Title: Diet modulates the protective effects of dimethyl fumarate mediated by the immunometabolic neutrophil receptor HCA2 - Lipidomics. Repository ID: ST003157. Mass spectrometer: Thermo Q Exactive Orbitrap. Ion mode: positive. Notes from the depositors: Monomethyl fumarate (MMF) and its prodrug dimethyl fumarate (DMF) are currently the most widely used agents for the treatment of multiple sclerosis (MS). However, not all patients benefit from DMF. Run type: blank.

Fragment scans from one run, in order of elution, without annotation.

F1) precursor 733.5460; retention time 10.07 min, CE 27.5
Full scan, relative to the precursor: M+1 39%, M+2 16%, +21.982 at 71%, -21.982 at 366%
52.910 21
55.931 23
71.086 35
91.952 194
95.086 33
120.967 570
145.998 35
164.009 999
225.223 39
301.370 30
448.282 66
449.734 31
462.150 31
570.549 422
592.531 459
657.308 27

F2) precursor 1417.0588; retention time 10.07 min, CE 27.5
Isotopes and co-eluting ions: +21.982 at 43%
168.163 92
184.074 999
243.885 79
685.434 341
686.435 245
990.094 111

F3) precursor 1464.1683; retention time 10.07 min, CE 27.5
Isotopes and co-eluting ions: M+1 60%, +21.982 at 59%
122.126 62
163.957 53
184.074 999
365.940 66
410.004 57
520.429 66
556.604 71
558.923 59
1010.803 64

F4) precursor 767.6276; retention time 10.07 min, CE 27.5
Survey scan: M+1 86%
80.919 21
91.948 49
91.954 42
184.074 999
685.434 72

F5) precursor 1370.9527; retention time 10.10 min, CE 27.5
439.204 72
495.267 650
551.330 982
607.393 999
663.455 537

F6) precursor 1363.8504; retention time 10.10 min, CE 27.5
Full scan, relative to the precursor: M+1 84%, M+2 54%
285.724 20
506.027 25
701.289 39
701.412 999
968.618 24
1132.854 27

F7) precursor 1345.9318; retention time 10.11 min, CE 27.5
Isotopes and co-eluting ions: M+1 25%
93.054 18
134.118 19
147.890 21
314.889 22
439.202 69
440.207 103
441.208 45
495.267 494
496.270 802
497.274 419
498.275 70
551.247 37
551.329 509
552.333 999
552.401 21
553.254 39
553.336 687
554.337 195
607.393 399
608.396 799
609.399 676
610.401 206
663.457 140
664.458 328
665.462 367
666.463 103
697.103 23
983.347 28

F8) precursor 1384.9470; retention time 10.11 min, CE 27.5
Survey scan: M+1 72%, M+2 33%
123.891 346
483.018 360
551.329 772
574.251 344
575.964 363
607.389 999
844.420 428
917.484 403
970.858 454

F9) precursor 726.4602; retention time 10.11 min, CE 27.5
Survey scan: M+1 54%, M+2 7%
91.952 11
497.272 13
498.277 12
553.336 11
554.338 13
685.438 999
726.466 34

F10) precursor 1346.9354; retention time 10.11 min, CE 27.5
139.129 21
350.748 18
495.266 70
496.269 126
497.273 134
498.278 30
512.507 19
551.330 51
552.334 164
553.338 159
554.337 84
607.390 36
608.396 124
609.398 132
610.403 84
652.038 20
664.458 72
665.460 69
666.461 38
685.437 999
726.469 43
834.752 20
935.697 20
1070.471 22
1191.633 22

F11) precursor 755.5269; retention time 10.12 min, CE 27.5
60.081 13
86.097 34
125.000 10
167.980 16
184.074 999
185.077 259
186.078 108
755.529 60

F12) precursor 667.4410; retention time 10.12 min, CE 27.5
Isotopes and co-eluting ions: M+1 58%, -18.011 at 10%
55.029 50
57.070 19
383.142 49
439.205 218
442.215 11
495.267 999
497.276 28
498.275 55
499.282 39
551.330 417
554.339 18
555.342 18
607.392 66
